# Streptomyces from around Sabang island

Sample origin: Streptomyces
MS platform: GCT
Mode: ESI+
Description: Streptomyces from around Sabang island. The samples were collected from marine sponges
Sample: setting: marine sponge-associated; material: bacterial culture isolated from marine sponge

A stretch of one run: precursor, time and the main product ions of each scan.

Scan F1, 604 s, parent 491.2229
114.084 249
118.075 203
120.048 373
130.067 203
134.058 189
136.060 335
144.077 189
256.097 160
263.101 201
264.092 488
265.095 911
265.258 163
266.105 516
267.089 999
268.100 433
274.086 241
281.127 146
315.130 182
329.107 153
362.103 151
472.117 165
489.166 177

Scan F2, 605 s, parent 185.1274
93.054 162
95.029 143
95.085 196
97.006 151
98.050 207
99.072 200
104.912 147
107.038 181
107.079 147
112.103 724
114.026 113
114.086 543
115.051 999
116.065 305
117.048 162
130.152 151
139.085 147
140.044 290
140.100 415
141.062 143
154.070 124
156.081 366

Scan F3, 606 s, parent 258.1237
91.049 153
92.051 42
93.065 52
102.041 32
103.052 648
104.056 88
105.066 44
115.056 36
121.063 999
122.069 130
130.062 447
131.067 87
138.090 98
256.139 78

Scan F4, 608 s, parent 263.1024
91.043 35
93.063 23
103.050 55
104.052 26
105.057 28
106.072 24
109.055 28
117.058 25
118.060 44
119.066 20
120.079 120
130.063 26
131.060 248
132.070 138
145.076 167
146.081 72
147.090 183
148.093 34
158.085 23
159.087 40
173.109 31
263.104 999

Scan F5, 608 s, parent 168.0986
89.036 76
93.021 49
95.059 57
107.059 54
108.080 68
109.071 70
110.032 89
111.033 50
115.053 999
116.059 50
117.056 84
119.045 62
122.052 53
123.065 60
132.057 120
133.050 60
136.096 64
138.052 105
140.044 116
141.059 94
142.048 61
149.022 61

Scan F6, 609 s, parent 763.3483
265.081 100
283.103 75
301.103 164
308.093 53
309.088 71
310.116 999
311.103 386
312.098 103
319.113 58
324.104 40
329.102 384
330.103 101
347.110 225
506.185 75
509.201 48
536.190 46
537.220 952
538.222 370
539.216 59
540.193 61
555.234 355
556.246 100

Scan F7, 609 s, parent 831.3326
265.085 129
280.094 100
285.088 118
299.070 133
301.097 169
303.104 272
321.108 249
339.112 142
379.089 159
381.087 253
382.111 142
397.105 110
416.109 96
475.225 129
508.075 113
509.223 125
605.204 999
606.204 567
607.202 195
609.235 95
623.218 293
624.211 100

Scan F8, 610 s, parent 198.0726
94.062 102
98.061 110
104.046 132
105.045 119
106.065 296
108.041 200
109.052 999
110.054 98
119.057 92
120.041 152
124.109 138
126.048 163
130.059 100
132.070 90
133.072 141
134.057 371
138.058 606
141.143 122
145.063 133
146.055 98
153.058 86
155.063 99

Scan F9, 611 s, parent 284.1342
106.059 48
115.050 57
116.047 75
120.040 109
130.065 31
154.068 64
162.062 69
168.066 33
182.084 181
183.086 35
206.083 76
249.104 206
250.112 43
265.100 39
266.131 101
267.112 999
268.112 260
269.114 36

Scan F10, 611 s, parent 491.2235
99.047 195
108.073 93
115.057 154
120.057 249
121.074 103
130.076 152
131.093 101
137.104 140
145.074 121
148.038 101
167.053 111
263.095 263
264.133 999
265.101 944
266.108 323
267.101 495
268.079 579
271.072 117
330.110 105
385.202 119
419.204 113
489.229 103

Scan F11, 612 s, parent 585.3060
265.084 80
283.096 62
301.103 208
302.112 46
319.113 54
324.120 37
358.084 58
359.178 999
359.680 373
360.175 101
360.682 31
361.140 40
368.180 226
368.686 86
369.190 33
379.686 45
491.219 93
509.229 206
510.226 50

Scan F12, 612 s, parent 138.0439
54.205 73
66.374 101
90.656 64
92.049 293
97.035 348
120.045 999
120.490 46

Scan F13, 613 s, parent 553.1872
281.070 100
298.079 95
299.056 190
308.114 90
309.104 98
310.069 87
313.056 87
324.098 211
325.099 184
326.108 999
327.090 434
328.090 400
329.106 221
330.105 151
344.062 124
345.076 737
507.187 612
508.198 125
521.249 112
524.191 283
525.199 407
553.195 146

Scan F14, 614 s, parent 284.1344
115.053 33
120.045 54
154.063 81
182.085 209
206.091 54
249.103 163
250.102 37
266.125 107
267.112 999
268.114 267
284.137 664

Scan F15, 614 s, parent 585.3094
265.085 50
283.094 52
301.106 135
319.115 42
359.179 999
359.682 399
360.179 80
361.168 42
368.183 226
368.687 103
379.690 39
380.189 32
491.224 67
509.226 171
510.233 32

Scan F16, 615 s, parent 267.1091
94.062 121
97.031 129
99.039 124
105.067 109
108.037 112
109.069 129
111.038 107
112.049 131
115.048 293
120.044 179
121.065 121
126.061 136
130.063 999
131.065 206
134.063 129
136.055 112
138.064 126
141.071 112
147.104 121
152.062 189
155.072 242
247.108 109

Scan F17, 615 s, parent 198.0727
98.041 69
104.046 102
105.047 93
106.062 392
108.039 161
109.051 999
110.058 402
112.112 81
115.056 122
117.059 119
120.057 68
122.060 71
124.117 162
128.054 87
133.049 58
134.058 518
135.057 114
138.053 889
139.072 59
148.095 60
154.070 56
180.071 108

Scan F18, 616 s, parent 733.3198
280.100 372
281.078 62
283.106 403
284.075 107
285.107 48
299.067 144
300.072 30
341.071 43
348.095 38
365.106 51
366.114 66
463.127 72
475.246 67
489.175 72
505.184 40
506.180 919
507.185 999
508.190 399
509.216 59
524.191 364
525.198 219
526.197 77

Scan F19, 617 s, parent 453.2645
86.056 111
94.060 43
96.041 45
111.091 60
114.084 999
115.086 63
124.109 293
125.073 55
126.053 53
126.124 74
128.105 39
136.111 613
137.114 57
143.081 127
153.139 409
154.131 73
170.069 94
181.136 146
182.130 33
199.149 85
227.150 832
228.152 99

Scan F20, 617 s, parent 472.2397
99.037 34
114.071 39
120.079 66
124.109 45
136.117 31
153.136 35
154.075 51
181.140 39
248.061 55
249.124 999
267.132 62
290.146 104
359.172 61
368.676 51

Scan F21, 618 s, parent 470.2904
110.060 438
114.100 664
120.076 999
123.019 574
124.061 406
153.136 612
154.075 374
227.136 644
227.215 354
249.124 599
301.088 548
302.097 406
306.129 438
326.148 406
347.172 348
355.187 348
359.170 451
368.185 825
404.201 380
407.131 348
436.147 516
468.247 419

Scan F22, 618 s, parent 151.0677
91.045 269
93.046 248
94.061 469
105.044 262
106.996 158
107.059 331
108.059 455
120.064 889
122.082 427
123.086 310
127.836 55
135.090 999

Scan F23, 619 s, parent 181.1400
91.049 112
93.064 57
94.057 64
102.044 38
103.051 287
108.055 30
109.090 31
121.063 999
122.064 166
123.069 33
137.063 33

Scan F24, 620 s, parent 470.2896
91.046 349
97.045 244
109.071 235
114.079 439
120.075 475
124.102 577
136.066 244
153.136 394
227.139 422
243.074 284
249.110 357
265.086 386
283.092 248
301.108 699
324.079 296
343.123 284
359.171 999
364.944 235
435.150 240
438.141 284
443.177 288
452.176 248

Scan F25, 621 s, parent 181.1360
91.050 132
93.064 80
94.060 87
103.049 211
104.054 35
109.067 35
115.049 63
121.062 999
122.067 93

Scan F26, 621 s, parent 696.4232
153.137 46
181.138 43
227.144 52
249.120 43
283.093 33
301.106 60
359.180 229
359.680 84
453.270 999
454.274 294
455.283 53
472.238 95
472.742 39
475.252 108

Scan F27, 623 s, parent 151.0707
91.051 355
92.088 32
93.036 110
95.056 479
102.044 127
107.054 999
108.068 263
109.989 58
110.086 266
118.051 118
119.047 214
120.066 211
122.067 144
125.075 87
135.089 557

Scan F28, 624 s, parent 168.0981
90.030 88
91.046 105
94.061 99
99.047 90
102.037 86
105.057 107
107.044 144
108.090 88
109.065 329
110.078 78
115.054 999
119.058 99
121.074 195
122.090 84
123.078 103
126.044 99
132.053 166
136.045 82
137.117 99
141.049 84
151.093 109
166.125 84

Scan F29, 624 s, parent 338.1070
113.062 355
117.068 578
120.055 322
130.063 802
131.060 500
136.072 796
147.072 322
151.078 329
160.087 316
164.071 329
174.025 434
175.085 316
250.026 375
258.105 349
261.129 900
274.067 539
302.104 539
305.112 381
307.146 453
319.104 572
321.135 684
336.136 999

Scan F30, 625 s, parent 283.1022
93.066 58
105.073 59
107.062 95
115.052 216
120.040 139
130.058 81
140.053 84
149.042 70
154.069 120
155.070 62
167.060 66
181.077 88
182.089 203
195.083 94
206.089 96
223.078 103
249.105 170
253.097 106
265.093 103
266.125 177
267.114 999
268.114 327

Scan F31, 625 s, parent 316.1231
120.042 39
123.076 46
132.047 60
146.062 53
167.058 62
265.094 33
270.119 86
283.108 999
284.109 211
298.118 174
299.115 46

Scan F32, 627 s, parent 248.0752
91.050 599
103.049 999
104.055 117
105.052 160
106.032 91
116.075 115
117.062 139
118.070 112
119.059 101
120.078 747
121.075 316
122.089 129
126.048 215
128.048 98
129.049 100
130.063 517
140.050 105
141.057 113
146.057 146
175.088 134
204.085 101
248.079 110

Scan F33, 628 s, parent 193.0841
91.051 174
94.057 337
95.068 202
100.026 246
104.078 206
105.060 309
106.060 396
107.037 238
108.041 238
117.060 563
119.067 321
120.060 202
121.063 999
121.125 178
122.057 210
132.062 829
134.057 377
135.092 468
136.088 293
145.052 202
147.091 432
148.077 206

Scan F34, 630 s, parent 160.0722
99.017 123
103.058 333
105.067 297
106.081 315
115.046 534
116.007 182
117.056 452
118.068 360
120.052 146
128.048 141
129.059 87
130.056 999
131.061 187
132.080 479
133.062 255
134.056 128
141.051 201
144.056 82
154.971 46

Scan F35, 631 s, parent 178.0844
91.050 84
93.064 68
102.045 37
103.053 203
104.047 59
105.061 32
106.059 57
115.051 230
116.047 66
117.055 210
118.060 116
121.063 999
130.061 80
131.064 35
132.073 257
133.075 35
142.064 54
160.077 85

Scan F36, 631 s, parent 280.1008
103.049 542
105.067 889
107.044 481
111.037 457
115.052 707
117.059 439
120.059 493
121.065 700
122.027 335
131.057 999
132.065 292
136.062 292
137.044 262
148.037 542
149.024 737
151.085 360
164.071 341
247.112 286
262.220 347
264.105 658
265.086 457
278.098 439

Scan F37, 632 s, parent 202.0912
91.050 38
103.053 98
104.046 62
105.073 42
106.059 38
115.052 999
116.054 265
117.055 354
118.061 100
128.046 33
130.064 877
131.068 109
132.079 122
142.063 217
143.073 394
144.076 96
160.075 150
202.093 46

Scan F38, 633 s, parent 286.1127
91.051 709
92.049 162
95.041 121
107.043 199
115.051 162
116.053 300
119.044 673
120.042 999
121.044 366
130.063 191
134.057 117
136.056 579
151.074 496
162.059 577
241.093 148
243.111 137
249.100 202
253.093 137
267.105 466
268.109 181
269.096 279
284.125 164

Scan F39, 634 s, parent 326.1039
91.050 573
97.084 410
105.068 782
106.057 480
108.055 410
111.049 581
115.068 403
117.070 441
118.061 619
120.086 991
130.062 743
142.080 511
144.080 604
233.057 418
275.094 658
282.122 426
293.127 759
307.135 604
308.133 689
317.169 434
323.156 782
324.142 999

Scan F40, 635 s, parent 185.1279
94.050 177
96.060 109
97.061 133
101.066 133
103.044 266
106.059 154
107.052 396
109.022 148
109.084 130
111.033 124
112.109 999
113.084 121
114.092 328
115.050 780
116.051 242
121.072 216
126.067 165
127.069 130
128.053 251
140.101 284
141.052 133
152.097 109

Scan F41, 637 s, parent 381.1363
98.056 123
111.048 59
112.020 65
117.073 57
121.054 74
122.062 57
124.107 62
130.062 271
132.044 109
135.060 58
137.076 65
161.967 66
275.061 67
290.018 80
301.144 104
303.050 131
305.077 79
349.128 97
363.124 180
364.117 85
379.144 127
381.140 999

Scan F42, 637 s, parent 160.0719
89.036 546
91.051 182
98.886 133
103.056 207
105.067 394
106.042 276
109.057 320
113.029 246
114.979 79
115.052 999
115.946 44
116.073 231
117.057 404
119.067 231
120.054 340
128.048 236
130.054 305
131.066 128
132.038 246
132.101 182
132.850 59
143.084 187

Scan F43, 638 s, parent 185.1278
95.065 75
97.063 159
99.086 71
107.064 119
108.065 108
109.069 113
111.036 56
111.984 54
112.109 999
113.042 149
113.105 109
114.084 441
115.054 186
116.062 116
119.055 62
123.085 48
137.066 53
140.104 175
153.096 83
157.124 93
160.081 50
183.105 50

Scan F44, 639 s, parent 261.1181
86.053 32
91.044 88
95.055 33
98.053 36
99.048 40
103.050 541
104.054 40
107.049 45
109.075 77
115.050 44
120.077 999
121.070 90
122.063 52
123.061 72
126.029 63
130.063 58
132.072 38
137.072 72
139.088 30
145.061 40
153.071 41
261.118 104

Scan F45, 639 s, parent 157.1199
80.881 39
98.090 305
101.025 389
102.038 292
103.051 940
104.132 52
116.018 305
128.040 240
129.056 500
130.066 999
131.051 337
132.891 71
139.922 45
140.051 337
140.998 305

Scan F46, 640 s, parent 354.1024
91.049 145
97.008 46
108.053 79
112.072 46
120.059 79
121.063 56
130.063 46
132.064 87
140.045 52
200.088 46
273.128 53
290.104 43
293.121 109
294.138 46
309.177 59
319.076 82
335.142 48
336.099 999
337.116 206
338.166 66
339.120 43
352.151 81

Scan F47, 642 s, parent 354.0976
93.061 97
105.067 83
111.042 66
120.065 64
121.066 107
123.077 86
130.062 72
136.056 97
137.072 47
265.308 55
275.079 62
277.107 67
291.111 49
294.146 73
307.098 75
309.188 48
315.746 84
321.101 50
336.094 999
337.097 326
338.122 100
352.161 82

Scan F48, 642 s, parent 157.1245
89.035 301
92.048 171
96.069 248
98.091 360
101.024 284
102.045 260
102.994 100
103.043 230
116.106 709
129.101 207
130.058 999
133.068 53
140.096 284

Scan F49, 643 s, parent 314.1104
92.044 48
98.051 35
120.044 327
121.041 49
123.074 81
128.053 51
130.060 63
132.045 68
139.077 108
145.067 49
146.062 51
148.058 40
167.067 44
169.066 37
193.071 32
253.097 51
265.102 65
268.101 48
270.120 161
283.107 999
284.109 226
298.117 404

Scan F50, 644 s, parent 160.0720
89.032 155
91.050 287
98.080 74
101.095 72
103.047 111
104.042 290
105.053 177
106.061 127
115.053 207
116.106 64
117.059 365
118.056 65
119.067 127
120.075 999
128.062 80
130.064 173
131.070 108
132.056 129
133.044 64
142.065 83
145.077 513
146.079 185

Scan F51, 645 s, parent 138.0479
91.053 386
92.109 406
95.055 742
107.929 139
112.048 415
120.040 999
121.026 99
123.833 79

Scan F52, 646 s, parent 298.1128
91.048 60
95.076 51
113.097 50
120.047 53
121.039 91
123.076 219
128.055 63
130.069 50
137.052 55
145.068 126
146.059 103
147.067 74
159.059 60
167.070 59
185.073 64
266.088 59
268.166 50
271.134 50
278.094 143
279.073 52
281.101 102
283.103 999

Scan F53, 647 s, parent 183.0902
89.034 33
112.111 73
115.052 999
116.055 140
117.054 34
128.057 45
140.049 74
141.058 65

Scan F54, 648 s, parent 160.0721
89.033 228
91.048 504
92.040 237
93.062 430
98.093 302
103.050 381
104.044 846
105.050 594
106.055 232
113.037 237
115.060 376
116.048 336
117.054 638
118.056 569
119.068 267
120.079 460
128.996 262
130.072 583
131.071 430
132.071 999
142.055 455
145.074 979

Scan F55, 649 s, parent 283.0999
91.045 140
101.009 104
105.045 131
108.052 345
113.019 173
116.059 106
118.064 173
120.065 300
121.067 125
130.059 108
134.052 121
136.036 167
140.048 181
155.033 156
166.063 102
209.093 117
249.103 100
265.093 165
266.113 129
267.114 999
269.098 106
281.114 208

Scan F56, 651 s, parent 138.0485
92.045 279
93.049 114
120.042 999
121.047 98
123.072 57

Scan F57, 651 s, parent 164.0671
91.048 65
95.031 308
96.035 57
103.051 196
104.988 33
105.067 999
106.070 56
108.044 175
109.049 51
112.035 55
117.067 100
118.068 64
120.039 497
121.048 171
122.063 50
127.023 68
134.061 80
136.069 99
137.066 37
146.058 85
149.058 35
164.068 294

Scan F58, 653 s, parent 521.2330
103.051 40
120.079 999
121.082 94
160.111 32
261.123 966
262.126 182
263.131 32

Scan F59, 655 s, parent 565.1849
120.080 78
130.063 65
261.124 182
280.099 74
283.101 65
284.138 53
287.095 44
292.128 41
301.100 50
302.135 144
303.127 148
304.101 89
305.075 999
306.085 192
307.092 109
308.114 39
315.125 50
325.116 41
373.160 56
380.079 40
382.135 46
563.258 38

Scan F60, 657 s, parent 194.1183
91.049 121
93.066 52
103.050 233
121.063 999
122.065 111

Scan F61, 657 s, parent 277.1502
91.047 192
103.056 57
104.054 45
107.049 999
108.052 233
109.066 58
112.032 58
113.042 103
114.081 45
118.066 81
119.052 115
120.069 64
121.030 217
132.043 65
133.066 64
135.053 73
136.076 639
146.058 60
147.087 63
171.120 51
232.095 62
261.132 75

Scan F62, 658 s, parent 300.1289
123.074 80
130.064 123
132.045 86
140.046 94
167.067 89
169.080 55
267.110 76
282.123 167
283.108 999
284.112 130

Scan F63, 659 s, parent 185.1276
86.091 72
89.028 56
97.062 42
98.088 46
112.111 999
113.047 71
113.108 67
114.089 348
115.052 913
116.055 286
117.057 54
128.061 86
129.055 64
140.057 51
140.102 83
141.053 66
183.092 79
